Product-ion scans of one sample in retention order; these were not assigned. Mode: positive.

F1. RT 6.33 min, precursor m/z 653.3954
msms <- data.frame(peak_mz = c(184.0730, 211.0649, 232.1422, 303.2257, 306.2453, 311.2180, 349.2379, 465.2868, 541.3473, 601.3660, 601.3951, 609.3501, 620.4141, 635.3754, 651.3724, 651.4133, 651.4467, 653.4001),
  h = c(20, 6, 5, 7, 4, 5, 5, 6, 4, 5, 5, 7, 5, 5, 5, 5, 5, 100))

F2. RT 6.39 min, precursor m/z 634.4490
msms <- data.frame(peak_mz = c(101.0715, 125.0889, 133.0852, 168.0952, 209.1193, 235.1344, 291.2265, 315.2148, 327.2042, 351.2250, 411.2718, 434.1977, 477.2235, 491.2737, 615.4310, 617.4224, 618.4230, 634.4576),
  h = c(12, 9, 14, 7, 7, 8, 17, 8, 7, 9, 11, 10, 8, 8, 8, 8, 14, 100))

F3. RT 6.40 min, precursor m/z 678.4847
msms <- data.frame(peak_mz = c(80.0563, 89.0657, 133.0868, 134.0880, 165.0918, 167.1099, 194.1277, 247.2026, 255.1540, 275.2732, 321.2225, 379.3387, 402.2949, 434.3151, 469.3279, 659.4271, 662.4501, 678.4752),
  h = c(7, 8, 12, 7, 10, 12, 7, 13, 7, 8, 8, 9, 7, 7, 9, 8, 8, 100))

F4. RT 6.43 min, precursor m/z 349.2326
msms <- data.frame(peak_mz = c(179.0749, 197.1173, 201.0888, 232.1735, 295.1541, 308.2635, 309.2059, 347.1489, 349.2317),
  h = c(9, 8, 9, 5, 8, 8, 8, 8, 100))

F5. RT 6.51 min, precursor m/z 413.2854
msms <- data.frame(peak_mz = c(167.0671, 178.1266, 181.1197, 236.0599, 241.2186, 262.1454, 269.2381, 273.1804, 279.2378, 299.2318, 317.1945, 343.9995, 367.1740, 377.2743, 391.0672, 395.3132, 397.2810, 413.2857),
  h = c(12, 7, 18, 9, 10, 7, 10, 9, 6, 10, 8, 6, 8, 8, 7, 6, 7, 100))

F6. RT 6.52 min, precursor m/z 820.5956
msms <- data.frame(peak_mz = c(135.0988, 167.1102, 177.1102, 180.1082, 235.1829, 258.2454, 259.9546, 295.0877, 394.2292, 470.2002, 492.3069, 524.2034, 537.2913, 563.3036, 618.3499, 817.4860, 818.5303, 820.5925),
  h = c(9, 7, 13, 8, 10, 8, 7, 9, 8, 7, 11, 8, 9, 8, 7, 8, 10, 100))

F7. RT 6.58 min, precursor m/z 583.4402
msms <- data.frame(peak_mz = c(89.0584, 99.1136, 101.0682, 117.0925, 133.0882, 177.1125, 213.2210, 221.1375, 221.1898, 247.1464, 257.2495, 265.1589, 283.1813, 301.2758, 327.2028, 372.2261, 413.3105, 415.2525),
  h = c(57, 24, 24, 27, 41, 100, 26, 38, 23, 25, 87, 21, 43, 46, 30, 24, 23, 37))

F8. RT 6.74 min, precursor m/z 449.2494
msms <- data.frame(peak_mz = c(121.0963, 125.0588, 206.1605, 262.1551, 263.1736, 283.2611, 291.2683, 313.1214, 368.2419, 369.2579, 369.3029, 370.3026, 371.2967, 387.2101, 409.2028, 446.3553, 447.3040, 449.2550),
  h = c(8, 8, 7, 7, 10, 7, 8, 9, 6, 8, 100, 8, 8, 8, 8, 9, 6, 14))

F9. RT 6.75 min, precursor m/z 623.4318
msms <- data.frame(peak_mz = c(107.0859, 185.1272, 203.1808, 227.9170, 243.1724, 259.1725, 263.1541, 283.2647, 287.9476, 399.3026, 447.2912, 477.9921, 540.0011, 558.0126, 605.4233, 606.4185, 607.4283, 623.4288),
  h = c(6, 6, 6, 7, 7, 6, 6, 9, 6, 6, 6, 12, 10, 6, 13, 6, 6, 100))

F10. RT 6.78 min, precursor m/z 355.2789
msms <- data.frame(peak_mz = c(86.0930, 99.0597, 117.0718, 132.0943, 135.1143, 179.1339, 188.1583, 225.1199, 295.1967, 313.2889, 324.3171, 331.3030, 332.2656, 332.3108, 335.2684, 337.2715, 349.3150, 353.2104),
  h = c(27, 28, 31, 27, 18, 26, 31, 27, 26, 19, 23, 62, 21, 100, 26, 33, 19, 24))

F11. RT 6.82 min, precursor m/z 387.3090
msms <- data.frame(peak_mz = c(133.0831, 148.9900, 167.1481, 184.0742, 184.1748, 225.1280, 240.2294, 247.1366, 259.3277, 285.1423, 308.2766, 341.0821, 341.1557, 341.2079, 385.2264, 385.2857, 385.3054, 387.3087),
  h = c(32, 27, 16, 17, 13, 13, 8, 19, 12, 7, 13, 15, 13, 15, 17, 13, 16, 100))

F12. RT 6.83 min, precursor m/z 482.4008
msms <- data.frame(peak_mz = c(89.0619, 129.0914, 169.0424, 177.1101, 187.1073, 242.1662, 267.1425, 271.0971, 279.2986, 281.0584, 283.1723, 291.2096, 298.1194, 305.1457, 425.2965, 466.3789, 480.3681, 482.3941),
  h = c(24, 46, 24, 19, 23, 25, 22, 22, 27, 21, 100, 23, 23, 27, 21, 30, 31, 73))

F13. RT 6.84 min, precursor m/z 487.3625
msms <- data.frame(peak_mz = c(121.0999, 189.1707, 203.1425, 229.0787, 234.0864, 270.2738, 273.2469, 345.2318, 391.3349, 393.2602, 409.3613, 425.0240, 427.3500, 444.3487, 467.3840, 469.3339, 485.3335, 487.3577),
  h = c(4, 5, 4, 4, 4, 4, 4, 3, 12, 4, 5, 4, 4, 3, 4, 4, 6, 100))

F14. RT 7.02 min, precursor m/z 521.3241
msms <- data.frame(peak_mz = c(89.0630, 113.1364, 133.0881, 170.1288, 177.1162, 207.1144, 247.0722, 273.3082, 283.1722, 291.0971, 335.1235, 353.2180, 409.1979, 417.7492, 419.2321, 421.2609, 519.3246, 521.3233),
  h = c(24, 12, 59, 19, 16, 21, 15, 16, 14, 13, 12, 12, 69, 17, 14, 13, 17, 100))

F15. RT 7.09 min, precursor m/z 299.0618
msms <- data.frame(peak_mz = c(180.9544, 226.0457, 230.0094, 250.9865, 256.2598, 257.2727, 265.0151, 267.0003, 267.9968, 281.0558, 282.0484, 283.0280, 284.0294, 285.0244, 286.0275, 297.1674, 299.0621),
  h = c(13, 11, 10, 4, 8, 15, 2, 18, 5, 10, 12, 19, 27, 14, 6, 12, 100))

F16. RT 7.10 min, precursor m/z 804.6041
msms <- data.frame(peak_mz = c(89.0618, 133.0840, 177.1130, 189.1064, 197.2308, 227.1328, 243.1239, 265.1721, 283.2566, 311.2908, 358.2742, 424.2243, 472.3156, 551.2991, 787.5295, 789.5912, 802.5316, 804.6033),
  h = c(10, 19, 21, 5, 10, 5, 8, 7, 6, 13, 6, 5, 6, 7, 6, 8, 6, 100))

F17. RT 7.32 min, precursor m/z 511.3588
msms <- data.frame(peak_mz = c(97.0660, 123.1195, 177.1129, 235.9769, 255.1162, 255.2303, 265.1594, 265.2081, 283.1729, 333.1930, 344.3347, 369.2205, 397.2622, 458.3734, 501.8535, 509.3349, 509.3755, 511.3575),
  h = c(3, 6, 10, 4, 5, 6, 5, 4, 7, 5, 4, 3, 4, 3, 4, 4, 4, 100))

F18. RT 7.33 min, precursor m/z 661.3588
msms <- data.frame(peak_mz = c(121.0675, 168.1013, 175.0969, 175.1512, 205.1180, 293.1846, 304.2179, 311.2954, 312.3032, 343.1942, 352.0239, 438.3389, 453.3331, 541.3973, 542.4291, 581.4628, 659.4519, 661.3563),
  h = c(4, 4, 6, 4, 4, 4, 4, 23, 15, 4, 4, 4, 4, 9, 4, 7, 11, 100))

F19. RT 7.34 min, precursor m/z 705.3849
msms <- data.frame(peak_mz = c(235.1274, 239.1965, 275.1950, 311.2959, 313.2664, 325.2757, 341.2005, 391.1526, 535.3591, 585.4319, 625.4899, 626.4933, 649.4445, 687.4817, 703.4241, 703.4662, 703.4977, 705.3876),
  h = c(3, 3, 3, 7, 3, 3, 3, 3, 3, 11, 4, 6, 3, 3, 7, 5, 6, 100))

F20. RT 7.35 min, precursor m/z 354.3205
msms <- data.frame(peak_mz = c(117.0733, 131.0876, 147.0829, 165.1605, 171.1333, 189.1607, 261.2223, 313.2859, 319.2373, 331.3002, 332.3203, 333.2964, 336.3029, 337.3186, 349.3119, 350.3053, 351.1706, 354.3180),
  h = c(7, 7, 8, 5, 6, 7, 6, 16, 6, 100, 14, 8, 6, 6, 6, 6, 6, 39))

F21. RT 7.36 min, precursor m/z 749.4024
msms <- data.frame(peak_mz = c(99.0412, 117.0887, 133.0831, 181.0422, 186.1381, 301.1532, 305.1732, 317.1340, 358.1511, 365.2907, 451.3181, 498.3866, 629.4564, 629.5140, 648.4622, 745.4512, 747.4869, 749.4087),
  h = c(4, 4, 5, 4, 4, 7, 4, 4, 4, 4, 4, 4, 5, 4, 7, 4, 5, 100))

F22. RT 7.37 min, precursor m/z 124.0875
msms <- data.frame(peak_mz = c(123.0892, 124.0419, 124.0858, 124.4222),
  h = c(8, 13, 100, 5))

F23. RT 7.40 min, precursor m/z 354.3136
msms <- data.frame(peak_mz = c(95.0860, 99.0443, 115.0536, 135.0842, 147.0830, 155.1244, 178.1638, 205.0808, 267.2328, 303.2747, 309.0231, 313.2928, 331.2990, 332.3028, 333.3036, 337.1206, 337.6572, 349.3189),
  h = c(15, 16, 17, 32, 15, 13, 22, 7, 4, 18, 5, 28, 100, 36, 9, 19, 19, 15))

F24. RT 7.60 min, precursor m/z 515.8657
msms <- data.frame(peak_mz = c(89.0612, 97.1032, 117.0927, 133.0880, 177.1118, 178.1168, 245.1400, 300.2315, 313.3109, 327.2096, 377.2105, 395.2256, 419.3698, 481.2657, 505.3863, 507.3471, 507.8450, 515.8660),
  h = c(46, 24, 29, 49, 100, 21, 34, 21, 32, 24, 29, 28, 24, 25, 27, 65, 20, 68))

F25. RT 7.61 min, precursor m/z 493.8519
msms <- data.frame(peak_mz = c(89.0585, 97.1054, 117.0893, 133.0830, 169.1964, 177.1142, 178.1160, 221.1381, 254.1436, 269.2872, 300.2263, 331.1665, 366.2654, 377.2141, 379.2115, 421.2430, 441.7462, 487.3086),
  h = c(43, 34, 33, 97, 32, 100, 47, 46, 37, 43, 41, 33, 32, 34, 38, 32, 36, 39))

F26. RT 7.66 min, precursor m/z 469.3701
msms <- data.frame(peak_mz = c(95.0884, 123.1202, 137.1317, 159.1143, 161.1414, 175.1087, 177.1195, 183.1351, 196.1532, 200.1664, 212.1520, 213.1690, 239.1835, 267.2108, 409.3517, 410.3492, 411.3152, 467.2465),
  h = c(36, 26, 42, 52, 32, 30, 38, 27, 30, 35, 27, 36, 33, 32, 39, 100, 30, 39))

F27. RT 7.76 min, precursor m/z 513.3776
msms <- data.frame(peak_mz = c(89.0606, 97.0997, 109.1012, 123.0371, 177.1032, 187.1454, 216.1804, 219.1381, 257.1353, 257.2168, 261.1890, 283.2567, 328.0779, 350.1765, 415.2888, 437.3310, 495.3944, 513.3765),
  h = c(5, 5, 7, 5, 5, 6, 7, 7, 10, 5, 5, 6, 6, 5, 5, 7, 7, 100))

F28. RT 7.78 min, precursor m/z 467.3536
msms <- data.frame(peak_mz = c(95.0894, 109.1031, 110.1035, 123.1158, 177.0893, 177.1608, 187.1444, 188.1473, 201.1674, 219.1766, 269.1874, 269.2215, 329.2443, 333.2318, 407.3213, 449.3472, 450.3336, 465.4045),
  h = c(44, 46, 45, 40, 66, 53, 75, 50, 96, 57, 50, 100, 66, 41, 94, 42, 49, 41))

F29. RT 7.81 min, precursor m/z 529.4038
msms <- data.frame(peak_mz = c(95.0828, 147.1123, 151.1112, 175.1477, 176.1480, 187.1495, 189.1626, 193.1610, 201.1627, 233.1865, 329.2462, 357.2394, 407.3321, 449.3370, 450.3416, 467.3605, 468.3572, 529.4066),
  h = c(3, 4, 3, 12, 4, 8, 5, 3, 6, 3, 12, 4, 6, 8, 5, 15, 8, 100))

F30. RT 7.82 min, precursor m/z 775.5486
msms <- data.frame(peak_mz = c(145.1001, 155.0890, 167.1228, 169.0352, 175.0428, 184.0717, 270.2436, 277.2261, 295.2267, 361.1211, 397.2360, 441.3611, 465.2974, 639.4727, 693.9867, 772.5082, 773.4915, 775.5466),
  h = c(6, 6, 7, 6, 6, 5, 11, 5, 6, 6, 5, 6, 6, 7, 6, 8, 11, 100))

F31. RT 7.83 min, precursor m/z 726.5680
msms <- data.frame(peak_mz = c(89.0588, 112.1190, 113.0723, 177.0957, 178.1181, 187.0952, 229.1034, 241.1830, 243.1517, 298.2400, 309.1961, 368.2837, 403.2451, 451.2243, 711.5522, 723.4535, 724.4761, 726.5701),
  h = c(11, 15, 17, 12, 15, 19, 11, 13, 12, 13, 12, 11, 15, 12, 17, 21, 11, 100))

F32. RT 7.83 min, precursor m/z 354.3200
msms <- data.frame(peak_mz = c(95.0140, 97.0476, 99.0624, 100.0651, 119.0926, 131.0872, 181.1253, 259.2140, 276.2368, 295.2732, 313.2864, 314.2978, 331.3011, 332.3065, 333.2985, 349.3092, 352.3513, 354.3191),
  h = c(17, 7, 27, 8, 10, 11, 9, 8, 7, 8, 14, 11, 100, 45, 8, 14, 9, 99))

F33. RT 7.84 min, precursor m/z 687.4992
msms <- data.frame(peak_mz = c(85.0634, 95.0464, 173.0673, 179.0963, 186.0721, 189.0623, 205.0785, 239.1381, 287.1456, 315.1116, 317.1717, 328.2033, 393.2764, 419.3131, 438.3889, 639.3784, 685.4469, 687.5023),
  h = c(2, 2, 2, 2, 3, 2, 3, 2, 2, 2, 2, 2, 3, 2, 2, 2, 2, 100))

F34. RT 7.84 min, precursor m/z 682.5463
msms <- data.frame(peak_mz = c(89.0591, 117.0900, 133.0865, 161.1344, 177.1107, 197.1271, 209.1184, 233.1862, 245.1414, 311.3002, 327.2062, 423.2383, 447.4052, 665.5282, 679.4163, 679.5015, 680.4832, 682.5546),
  h = c(32, 19, 25, 15, 18, 16, 14, 14, 14, 14, 13, 17, 14, 23, 17, 19, 19, 100))

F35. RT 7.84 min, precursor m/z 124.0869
msms <- data.frame(peak_mz = c(97.0648, 124.0863),
  h = c(4, 100))

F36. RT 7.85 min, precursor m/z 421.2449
msms <- data.frame(peak_mz = c(113.1286, 133.0808, 151.0960, 158.9675, 196.9886, 197.0081, 201.1258, 205.2021, 216.1856, 227.2320, 287.0820, 297.2601, 309.1224, 310.1248, 314.3134, 335.3058, 337.2482, 419.3704),
  h = c(24, 23, 36, 38, 38, 38, 23, 24, 28, 39, 26, 40, 82, 45, 28, 26, 26, 100))

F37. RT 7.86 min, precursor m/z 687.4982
msms <- data.frame(peak_mz = c(147.0541, 164.1114, 172.1219, 203.1787, 206.0813, 217.0856, 262.2453, 293.2189, 311.2953, 334.2158, 391.1869, 394.2176, 397.2184, 413.2261, 440.3970, 501.3770, 685.4852, 687.5007),
  h = c(4, 3, 4, 4, 3, 4, 4, 4, 3, 3, 3, 4, 3, 4, 4, 3, 6, 100))

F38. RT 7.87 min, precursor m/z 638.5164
msms <- data.frame(peak_mz = c(97.0954, 99.0417, 119.0906, 133.0846, 173.1204, 177.1134, 221.1438, 233.1757, 265.1663, 283.2693, 297.1698, 340.3215, 400.2417, 453.3603, 621.4951, 622.5060, 635.4476, 636.4283),
  h = c(30, 27, 32, 77, 42, 72, 27, 28, 35, 32, 32, 34, 27, 62, 100, 59, 36, 38))

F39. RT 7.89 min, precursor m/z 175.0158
msms <- data.frame(peak_mz = c(174.1023, 174.1366, 175.0155),
  h = c(19, 16, 100))

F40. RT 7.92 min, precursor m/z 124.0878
msms <- data.frame(peak_mz = c(123.0921, 124.0385, 124.0876),
  h = c(3, 4, 100))

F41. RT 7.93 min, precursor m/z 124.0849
msms <- data.frame(peak_mz = c(97.0786, 124.0868),
  h = c(4, 100))

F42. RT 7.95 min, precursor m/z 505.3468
msms <- data.frame(peak_mz = c(89.0608, 111.1193, 123.0792, 133.0842, 135.0992, 175.1323, 177.1060, 181.1976, 310.1841, 327.2171, 377.2063, 461.3927, 469.3535, 471.3504, 489.4167, 490.4253, 503.3265, 505.3500),
  h = c(6, 5, 5, 5, 5, 6, 10, 5, 5, 5, 6, 6, 9, 6, 16, 5, 6, 100))

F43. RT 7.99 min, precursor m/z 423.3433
msms <- data.frame(peak_mz = c(105.0728, 170.1496, 188.1493, 189.1719, 200.0826, 227.1774, 230.1245, 231.1999, 235.1172, 237.1115, 277.8146, 307.1631, 325.3015, 355.1210, 396.2856, 406.3705, 421.2397, 423.3433),
  h = c(9, 8, 7, 17, 11, 9, 9, 12, 13, 11, 12, 7, 8, 6, 7, 18, 9, 100))

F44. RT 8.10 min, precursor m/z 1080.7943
msms <- data.frame(peak_mz = c(87.0486, 89.0591, 131.0714, 133.0859, 139.1466, 177.1089, 254.2923, 265.1639, 271.2176, 283.1783, 333.2364, 341.3385, 371.2311, 385.3752, 532.3688, 551.3727, 618.3709, 1080.8027),
  h = c(5, 5, 16, 21, 5, 18, 5, 5, 5, 6, 5, 5, 5, 5, 5, 7, 8, 100))

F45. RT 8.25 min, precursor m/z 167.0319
msms <- data.frame(peak_mz = c(124.0829, 125.0703, 149.0303, 150.0239),
  h = c(100, 78, 59, 65))

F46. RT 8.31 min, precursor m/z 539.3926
msms <- data.frame(peak_mz = c(95.0465, 162.0946, 163.1220, 173.1529, 209.0818, 211.0857, 227.2027, 239.1682, 280.2043, 281.3091, 299.2870, 327.2010, 343.2487, 352.3987, 413.2568, 506.0638, 537.3548, 539.3906),
  h = c(6, 9, 8, 5, 8, 8, 6, 6, 6, 8, 5, 7, 4, 6, 6, 5, 7, 100))

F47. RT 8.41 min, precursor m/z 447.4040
msms <- data.frame(peak_mz = c(83.0865, 89.0562, 111.1145, 112.1202, 133.0856, 168.0316, 177.1102, 195.1292, 231.1183, 231.1709, 253.2843, 276.9269, 289.2263, 341.3373, 375.3083, 430.2252, 445.7785, 447.4085),
  h = c(17, 14, 13, 22, 26, 15, 21, 38, 12, 12, 11, 11, 12, 8, 8, 9, 10, 100))

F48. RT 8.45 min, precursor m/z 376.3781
msms <- data.frame(peak_mz = c(107.0686, 107.0958, 108.0719, 195.0636, 232.0616, 233.1146, 241.1488, 281.2505, 335.1836, 356.8500, 358.2262, 359.2411, 359.3526, 359.6719, 360.3550, 361.3664),
  h = c(53, 3, 7, 6, 2, 5, 6, 7, 5, 5, 7, 7, 100, 2, 13, 5))

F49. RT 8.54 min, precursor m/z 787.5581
msms <- data.frame(peak_mz = c(115.0765, 117.0913, 121.0612, 145.1224, 167.1399, 175.1328, 176.1417, 197.0841, 223.0942, 233.1710, 306.2343, 367.1751, 389.2949, 587.3873, 766.5911, 785.5325, 785.5607, 787.5555),
  h = c(7, 3, 2, 3, 3, 5, 3, 2, 2, 3, 2, 3, 2, 3, 3, 6, 7, 100))

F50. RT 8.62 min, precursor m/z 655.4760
msms <- data.frame(peak_mz = c(117.0868, 124.0939, 125.0576, 133.0844, 137.0577, 158.1922, 167.1069, 173.1552, 235.2516, 239.0918, 250.1879, 262.1764, 313.2675, 339.2859, 442.2989, 456.3134, 653.5498, 655.4764),
  h = c(2, 1, 2, 1, 1, 1, 1, 2, 2, 2, 1, 1, 1, 2, 2, 1, 1, 100))

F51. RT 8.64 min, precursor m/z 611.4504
msms <- data.frame(peak_mz = c(97.0691, 111.0724, 118.0865, 123.0819, 124.0882, 126.0765, 139.1093, 149.0944, 171.1190, 195.1403, 210.1199, 217.1030, 424.3654, 441.2975, 557.3090, 573.8598, 609.4280, 611.4481),
  h = c(2, 1, 1, 1, 1, 1, 1, 1, 1, 2, 1, 1, 1, 1, 1, 1, 1, 100))

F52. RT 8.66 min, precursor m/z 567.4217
msms <- data.frame(peak_mz = c(99.0425, 171.1347, 207.0935, 229.1461, 252.2605, 263.1442, 264.2723, 265.2656, 310.3053, 314.2676, 329.2861, 411.3654, 548.5076, 552.5073, 553.5198, 565.4484, 565.5919, 567.4269),
  h = c(4, 4, 4, 4, 6, 4, 9, 6, 6, 4, 4, 4, 6, 4, 4, 7, 6, 100))

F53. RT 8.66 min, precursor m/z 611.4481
msms <- data.frame(peak_mz = c(134.0618, 191.0907, 209.1173, 245.1536, 262.1579, 282.2749, 284.1700, 288.1604, 293.1859, 329.2297, 347.2044, 411.3718, 421.3759, 425.3710, 466.3823, 609.3689, 609.4149, 611.4479),
  h = c(1, 1, 1, 1, 1, 1, 1, 1, 1, 1, 1, 1, 1, 1, 1, 1, 1, 100))

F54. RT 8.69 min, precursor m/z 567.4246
msms <- data.frame(peak_mz = c(130.1596, 131.1054, 164.9134, 181.1323, 183.1134, 193.1572, 233.1880, 249.1497, 280.2719, 282.2728, 283.2842, 308.2562, 314.2740, 328.2866, 473.4295, 552.4907, 565.5678, 567.4221),
  h = c(2, 2, 2, 2, 2, 2, 2, 2, 3, 3, 2, 2, 2, 2, 2, 3, 4, 100))

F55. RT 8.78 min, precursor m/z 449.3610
msms <- data.frame(peak_mz = c(99.0446, 151.1419, 177.1313, 262.9992, 263.1967, 289.2832, 302.1521, 324.1613, 337.3134, 351.2849, 370.2953, 374.9928, 389.1662, 391.2081, 393.3503, 447.2881, 447.3470, 449.3614),
  h = c(7, 6, 3, 5, 5, 7, 6, 9, 6, 7, 3, 5, 5, 4, 5, 13, 8, 100))

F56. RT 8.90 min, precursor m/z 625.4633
msms <- data.frame(peak_mz = c(85.0969, 146.0594, 153.0947, 168.0487, 185.1115, 190.9135, 206.1208, 248.9258, 267.1603, 313.2860, 317.1669, 399.2655, 414.9824, 540.0136, 622.0334, 623.0326, 623.4573, 625.4653),
  h = c(3, 3, 3, 3, 3, 3, 2, 3, 3, 3, 4, 3, 3, 4, 26, 12, 7, 100))

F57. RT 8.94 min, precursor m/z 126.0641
msms <- data.frame(peak_mz = c(109.0954, 126.0653),
  h = c(10, 100))

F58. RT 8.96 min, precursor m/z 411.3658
msms <- data.frame(peak_mz = c(111.1130, 127.1138, 179.1104, 197.1377, 205.1985, 221.1137, 243.2000, 257.1843, 265.0892, 300.2817, 307.1489, 371.1627, 395.3525, 409.2169, 409.2433, 409.2939, 409.3871, 411.3626),
  h = c(10, 9, 6, 7, 6, 8, 5, 5, 6, 3, 5, 4, 7, 6, 8, 3, 5, 100))

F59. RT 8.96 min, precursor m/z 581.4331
msms <- data.frame(peak_mz = c(95.0507, 101.0682, 153.1303, 157.0881, 187.1489, 235.1245, 281.2936, 281.9052, 287.1151, 299.2949, 310.3069, 324.2753, 351.2141, 520.2959, 579.4179, 579.4611, 579.5410, 581.4391),
  h = c(13, 9, 9, 13, 9, 10, 10, 8, 10, 9, 8, 10, 8, 9, 9, 15, 8, 100))

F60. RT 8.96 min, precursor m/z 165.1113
msms <- data.frame(peak_mz = c(124.0872, 148.0888, 165.1080),
  h = c(100, 45, 53))

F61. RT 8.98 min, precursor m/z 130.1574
msms <- data.frame(peak_mz = c(85.0687, 130.1569),
  h = c(15, 100))

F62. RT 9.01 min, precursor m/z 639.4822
msms <- data.frame(peak_mz = c(119.0828, 211.0809, 211.2020, 227.1746, 261.1797, 281.1336, 305.2127, 326.2830, 352.3274, 385.2300, 386.2261, 429.2855, 468.3856, 622.5802, 636.2930, 636.5408, 637.4147, 639.4775),
  h = c(3, 4, 3, 3, 3, 4, 3, 3, 4, 6, 4, 3, 3, 3, 4, 4, 4, 100))

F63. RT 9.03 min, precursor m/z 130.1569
msms <- data.frame(peak_mz = c(112.0726, 130.1595),
  h = c(12, 100))

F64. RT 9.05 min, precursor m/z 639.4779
msms <- data.frame(peak_mz = c(115.0750, 123.0552, 133.0856, 193.0892, 267.1555, 295.2362, 321.2382, 346.9436, 353.1474, 385.2425, 391.1987, 439.3005, 492.0236, 499.2463, 550.3445, 607.4958, 637.3841, 639.4828),
  h = c(6, 3, 3, 3, 3, 3, 3, 2, 3, 7, 3, 3, 3, 3, 3, 3, 3, 100))

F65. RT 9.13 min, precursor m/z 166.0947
msms <- data.frame(peak_mz = c(107.0571, 124.0879, 125.0727, 125.0887, 149.0922, 166.0969),
  h = c(3, 27, 3, 3, 2, 100))

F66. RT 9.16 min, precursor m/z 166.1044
msms <- data.frame(peak_mz = c(121.0548, 124.0865, 125.0713, 148.0901),
  h = c(7, 100, 28, 9))

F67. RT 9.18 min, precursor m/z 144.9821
msms <- data.frame(peak_mz = c(85.0350, 86.0621, 103.0520, 103.9533, 104.0432, 121.9658, 129.0296, 131.9652, 144.9809),
  h = c(9, 8, 11, 3, 25, 68, 9, 16, 100))

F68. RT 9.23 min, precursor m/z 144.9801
msms <- data.frame(peak_mz = c(101.0706, 102.0891, 103.0520, 103.9530, 104.0443, 121.9653, 144.9798),
  h = c(9, 11, 10, 8, 49, 64, 100))

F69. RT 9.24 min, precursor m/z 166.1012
msms <- data.frame(peak_mz = c(124.0853, 125.0902, 126.0684, 147.0923),
  h = c(100, 21, 6, 9))

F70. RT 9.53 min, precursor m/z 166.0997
msms <- data.frame(peak_mz = c(82.0323, 83.0523, 85.0410, 121.0789, 124.0867, 125.0675, 149.0930, 150.0720, 166.0973),
  h = c(3, 3, 4, 2, 15, 3, 2, 2, 100))

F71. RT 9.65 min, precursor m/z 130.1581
msms <- data.frame(peak_mz = c(121.9706, 130.1593),
  h = c(10, 100))

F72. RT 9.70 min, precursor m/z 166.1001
msms <- data.frame(peak_mz = c(123.0925, 124.0867, 125.0829, 148.0825, 166.0972),
  h = c(4, 16, 5, 2, 100))

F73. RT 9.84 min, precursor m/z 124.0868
msms <- data.frame(peak_mz = c(107.0602, 124.0860),
  h = c(3, 100))

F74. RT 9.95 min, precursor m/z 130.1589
msms <- data.frame(peak_mz = c(86.0954, 130.1593),
  h = c(17, 100))

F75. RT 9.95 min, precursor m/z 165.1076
msms <- data.frame(peak_mz = c(83.0599, 85.0310, 107.0570, 124.0875, 125.0863, 148.0803, 165.1095),
  h = c(19, 10, 26, 58, 13, 4, 100))

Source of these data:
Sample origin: Homo sapiens
Instrument: maXis
Study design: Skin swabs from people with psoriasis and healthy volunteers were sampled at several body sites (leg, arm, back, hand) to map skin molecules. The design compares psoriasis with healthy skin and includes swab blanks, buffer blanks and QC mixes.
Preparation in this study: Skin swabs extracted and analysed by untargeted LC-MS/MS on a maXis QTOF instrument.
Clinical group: healthy
Material: skin swab
Project: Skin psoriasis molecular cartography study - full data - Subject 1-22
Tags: Skin, Psoriasis
